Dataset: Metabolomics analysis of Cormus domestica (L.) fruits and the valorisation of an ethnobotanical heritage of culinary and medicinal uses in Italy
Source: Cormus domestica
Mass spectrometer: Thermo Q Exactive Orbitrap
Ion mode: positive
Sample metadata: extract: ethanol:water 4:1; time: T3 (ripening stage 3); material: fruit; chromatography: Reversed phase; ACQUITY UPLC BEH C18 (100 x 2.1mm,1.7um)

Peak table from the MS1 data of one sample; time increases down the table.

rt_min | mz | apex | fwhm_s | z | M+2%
12.06 | 722.5265 | 3.4e6 | 2 | 1 | 14
12.06 | 513.3701 | 2.8e6 | 2 | 1 | -
12.06 | 708.5111 | 1.5e6 | 3 | 1 | -
12.06 | 736.5421 | 1.3e6 | 2 | 1 | -
12.08 | 304.2996 | 1.4e6 | 3 | - | -
12.12 | 149.0067 | 1.0e6 | 14 | - | -
12.13 | 149.0230 | 1.9e6 | 5 | - | -
12.13 | 141.9584 | 9.4e5 | 5 | - | -
12.14 | 162.9914 | 1.1e6 | 9 | - | -
12.18 | 877.7244 | 3.5e6 | 15 | 1 | -
12.20 | 141.9583 | 9.7e5 | 3 | - | -
12.24 | 141.9584 | 1.0e6 | 6 | - | -
12.34 | 211.0937 | 1.0e6 | 128 | - | -
12.38 | 149.0229 | 1.8e6 | 5 | - | -
12.41 | 141.9584 | 9.6e5 | 5 | - | -
12.42 | 237.1457 | 1.0e6 | 128 | - | -
12.44 | 261.1306 | 1.4e6 | 129 | - | -
12.45 | 903.7401 | 8.3e6 | 15 | - | -
12.45 | 920.7169 | 1.2e6 | 15 | - | -
12.46 | 149.0230 | 1.6e6 | 9 | - | -
12.47 | 904.7436 | 5.1e6 | 15 | 1 | -
12.47 | 919.7137 | 2.0e6 | 13 | - | -
12.48 | 149.0059 | 9.4e5 | 21 | - | -
12.50 | 241.1406 | 1.3e6 | 129 | - | -
12.50 | 181.0831 | 9.6e5 | 71 | - | -
12.50 | 634.8755 | 1.1e6 | 89 | - | -
12.50 | 120.1017 | 1.0e6 | 127 | - | -
12.51 | 239.1250 | 1.6e6 | 130 | - | -
12.52 | 566.8882 | 1.4e6 | 99 | - | -
12.53 | 149.0068 | 9.5e5 | 22 | - | -
12.54 | 217.1043 | 2.1e6 | 130 | - | -
12.55 | 216.9223 | 1.2e6 | 58 | - | -
12.57 | 149.0230 | 1.7e6 | 3 | - | -
12.57 | 149.0061 | 1.1e6 | 12 | - | -
12.58 | 288.9217 | 7.6e6 | 107 | - | -
12.61 | 149.0230 | 1.8e6 | 9 | - | -
12.62 | 116.1432 | 3.7e6 | 122 | - | -
12.62 | 424.8963 | 2.5e6 | 106 | - | -
12.62 | 86.0963 | 1.0e6 | 120 | - | -
12.62 | 248.8964 | 1.2e6 | 67 | - | -
12.63 | 327.1775 | 9.3e5 | 70 | - | -
12.64 | 131.1622 | 1.4e6 | 142 | - | -
12.64 | 560.8711 | 1.2e6 | 92 | - | -
12.65 | 498.9007 | 1.9e6 | 102 | - | -
12.65 | 297.1960 | 1.2e6 | 123 | - | -
12.66 | 294.9387 | 4.3e6 | 105 | - | -
12.66 | 272.9441 | 1.1e6 | 118 | - | -
12.66 | 628.8584 | 9.0e5 | 94 | - | -
12.67 | 204.9568 | 1.6e6 | 114 | - | -
12.67 | 281.0481 | 3.3e6 | 125 | - | -
12.67 | 430.9133 | 3.1e6 | 113 | - | -
12.67 | 255.1563 | 1.6e6 | 129 | - | -
12.68 | 242.2839 | 2.0e6 | 120 | 1 | -
12.68 | 492.8837 | 1.6e6 | 95 | - | -
12.68 | 304.2997 | 1.4e6 | 4 | - | -
12.68 | 448.8628 | 1.3e6 | 93 | - | -
12.68 | 75.0997 | 1.3e6 | 138 | - | -
12.68 | 149.0062 | 9.9e5 | 22 | - | -
12.68 | 362.9259 | 4.0e6 | 104 | 1 | -
12.68 | 356.9090 | 2.9e6 | 104 | - | -
12.68 | 560.5032 | 2.5e6 | 3 | - | -
12.68 | 475.4140 | 1.6e6 | 3 | 1 | -
12.68 | 380.8754 | 1.3e6 | 87 | - | -
12.69 | 548.5031 | 6.1e6 | 3 | 1 | -
12.69 | 168.9955 | 1.4e6 | 59 | - | -
12.70 | 576.5345 | 3.1e6 | 3 | 1 | -
12.70 | 107.0490 | 1.2e6 | 3 | - | -
12.70 | 561.5065 | 9.4e5 | 3 | - | -
12.71 | 227.9544 | 1.0e6 | 106 | - | -
12.72 | 103.1309 | 1.4e6 | 127 | - | -
12.72 | 641.5107 | 9.5e5 | 5 | 1 | -
12.73 | 239.1614 | 1.7e6 | 129 | - | -
12.73 | 253.1407 | 1.6e6 | 127 | - | -
12.73 | 162.9914 | 1.2e6 | 37 | - | -
12.74 | 80.9477 | 9.0e5 | 59 | - | -
12.76 | 213.1457 | 1.9e6 | 129 | - | -
12.81 | 149.0230 | 1.8e6 | 7 | - | -
12.82 | 551.4428 | 9.1e5 | 3 | 1 | -
12.85 | 129.0300 | 2.1e6 | 84 | - | -
12.85 | 141.0884 | 1.1e6 | 101 | - | -
12.87 | 162.9915 | 1.1e6 | 5 | - | -
12.92 | 129.0520 | 6.0e6 | 141 | - | -
12.92 | 185.1145 | 5.2e6 | 117 | - | -
12.93 | 236.0713 | 1.7e6 | 130 | - | -
12.93 | 149.0069 | 9.2e5 | 15 | - | -
12.94 | 201.1094 | 2.7e6 | 104 | - | -
12.94 | 302.1441 | 2.2e6 | 129 | - | -
12.94 | 880.7435 | 1.4e6 | 18 | - | -
12.94 | 237.1094 | 1.3e6 | 130 | - | -
12.94 | 149.0181 | 8.9e5 | 5 | - | -
12.96 | 161.0293 | 3.3e6 | 67 | - | -
12.96 | 879.7402 | 2.3e6 | 17 | - | -
12.97 | 166.0612 | 2.1e6 | 78 | - | -
12.97 | 225.1094 | 1.8e6 | 129 | - | -
12.98 | 312.8882 | 3.8e6 | 107 | - | -
12.98 | 171.0989 | 3.4e6 | 118 | - | -
12.98 | 173.0782 | 2.5e6 | 131 | - | -
12.99 | 137.0657 | 3.0e6 | 68 | - | -
12.99 | 197.0781 | 1.0e6 | 70 | - | -
13.00 | 149.0179 | 1.1e6 | 6 | - | -
13.00 | 162.9914 | 2.0e6 | 7 | - | -
13.01 | 105.0395 | 4.7e6 | 68 | - | -
13.01 | 142.0347 | 6.1e6 | 88 | - | -
13.01 | 151.0449 | 4.8e6 | 87 | 1 | 8
13.01 | 184.9731 | 4.6e6 | 62 | - | -
13.01 | 119.0551 | 2.6e6 | 60 | 1 | 17
13.02 | 244.9008 | 3.1e6 | 101 | - | -
13.02 | 350.8920 | 1.8e6 | 9 | - | -
13.02 | 149.0058 | 1.5e6 | 5 | - | -
13.02 | 418.8794 | 1.2e6 | 9 | - | -
13.02 | 144.0323 | 1.1e6 | 65 | - | -
13.02 | 145.9541 | 1.1e6 | 15 | - | -
13.02 | 152.9469 | 5.9e6 | 64 | - | -
13.02 | 282.9048 | 2.2e6 | 8 | - | -
13.02 | 116.9813 | 1.8e6 | 5 | - | -
13.03 | 157.0833 | 4.7e6 | 128 | - | -
13.03 | 167.0581 | 2.8e6 | 85 | - | -
13.03 | 162.9914 | 2.7e6 | 2 | - | -
13.03 | 374.8585 | 1.3e6 | 13 | - | -
13.03 | 200.1335 | 1.1e6 | 67 | - | -
13.03 | 118.9817 | 2.1e6 | 12 | - | -
13.04 | 130.9874 | 4.9e6 | 6 | - | -
13.04 | 119.0188 | 3.9e6 | 67 | - | -
13.04 | 116.9814 | 2.3e6 | 8 | - | -
13.04 | 214.9172 | 1.7e6 | 8 | - | -
13.04 | 246.9435 | 4.5e6 | 9 | - | -
13.05 | 163.0274 | 1.4e6 | 14 | - | -
13.05 | 310.8670 | 1.1e6 | 10 | - | -
13.05 | 278.9699 | 2.3e6 | 7 | - | -
13.05 | 153.0428 | 1.3e6 | 37 | - | -
13.05 | 295.1877 | 1.2e6 | 129 | - | -
13.06 | 102.9701 | 5.7e6 | 16 | - | -
13.06 | 265.0228 | 4.7e6 | 12 | - | -
13.06 | 306.8713 | 2.8e6 | 10 | - | -
13.06 | 143.9966 | 1.9e6 | 13 | - | -
13.06 | 209.0330 | 1.2e6 | 10 | - | -
13.06 | 190.0384 | 1.1e6 | 11 | - | -
13.06 | 235.0849 | 1.1e6 | 14 | - | -
13.06 | 138.9892 | 9.7e5 | 11 | - | -
13.06 | 121.0170 | 8.1e6 | 15 | - | -
13.06 | 88.9908 | 5.6e6 | 15 | - | -
13.06 | 100.9581 | 2.7e6 | 2 | - | -
13.06 | 118.9900 | 2.2e6 | 12 | - | -
13.06 | 151.0813 | 1.3e6 | 53 | - | -
13.06 | 117.9819 | 1.2e6 | 20 | - | -
13.06 | 297.0491 | 1.0e6 | 13 | - | -
13.07 | 157.0017 | 9.4e5 | 11 | - | -
13.07 | 176.9134 | 2.2e6 | 13 | - | -
13.07 | 145.9542 | 2.0e6 | 13 | - | -
13.07 | 88.9523 | 1.3e6 | 14 | - | -
13.08 | 205.9874 | 3.5e6 | 13 | - | -
13.08 | 450.3571 | 1.8e6 | 66 | - | -
13.08 | 246.8977 | 1.8e6 | 107 | - | -
13.08 | 308.8682 | 1.5e6 | 10 | - | -
13.08 | 617.5109 | 1.2e6 | 5 | 1 | -
13.08 | 182.0413 | 1.1e6 | 9 | - | -
13.08 | 176.0226 | 1.1e6 | 11 | - | -
13.08 | 195.0174 | 1.1e6 | 11 | - | -
13.08 | 117.9890 | 7.0e6 | 15 | - | -
13.08 | 131.9612 | 4.3e6 | 30 | - | -
13.08 | 162.9914 | 3.3e6 | 11 | - | -
13.08 | 316.8838 | 1.6e6 | 70 | - | -
13.08 | 152.0081 | 1.0e6 | 8 | - | -
13.09 | 177.9804 | 7.6e6 | 15 | - | -
13.09 | 70.9803 | 6.9e6 | 15 | - | -
13.09 | 238.8837 | 4.5e6 | 8 | - | -
13.09 | 105.9628 | 2.8e6 | 11 | - | -
13.09 | 240.8805 | 2.3e6 | 7 | - | -
13.09 | 116.9901 | 2.1e6 | 10 | - | -
13.09 | 191.0224 | 1.9e6 | 14 | - | -
13.09 | 136.9539 | 1.6e6 | 14 | - | -
13.09 | 116.9893 | 1.5e6 | 7 | - | -
13.09 | 203.0584 | 1.5e6 | 8 | - | -
13.09 | 178.9103 | 1.4e6 | 10 | - | -
13.09 | 146.9484 | 1.3e6 | 10 | - | -
13.09 | 131.0013 | 1.1e6 | 14 | - | -
13.09 | 176.9882 | 9.0e5 | 14 | - | -
13.09 | 274.9058 | 7.0e6 | 9 | - | -
13.09 | 178.9746 | 3.4e6 | 12 | - | -
13.09 | 149.0182 | 2.3e6 | 8 | - | -
13.09 | 208.9396 | 1.5e6 | 14 | - | -
13.09 | 242.8795 | 1.5e6 | 8 | - | -
13.09 | 186.9941 | 1.4e6 | 10 | - | -
13.09 | 300.8690 | 1.3e6 | 8 | - | -
13.09 | 279.9104 | 1.2e6 | 8 | - | -
13.09 | 256.8944 | 1.2e6 | 7 | - | -
13.09 | 286.9587 | 1.2e6 | 9 | - | -
13.09 | 426.8311 | 1.1e6 | 7 | - | -
13.09 | 428.8292 | 1.0e6 | 7 | - | -
13.09 | 424.8343 | 9.7e5 | 8 | - | -
13.09 | 585.3545 | 9.0e5 | 8 | - | -
13.09 | 223.0486 | 9.0e5 | 9 | - | -
13.10 | 306.9319 | 3.9e6 | 8 | - | -
13.10 | 314.8850 | 2.4e6 | 68 | 1 | -
13.10 | 199.0108 | 2.2e6 | 12 | - | -
13.10 | 334.8940 | 1.7e6 | 7 | - | -
13.10 | 190.9894 | 1.2e6 | 11 | - | -
13.10 | 110.9228 | 1.2e6 | 11 | - | -
13.10 | 895.7137 | 9.4e5 | 13 | - | -
13.10 | 112.9215 | 9.0e5 | 12 | - | -
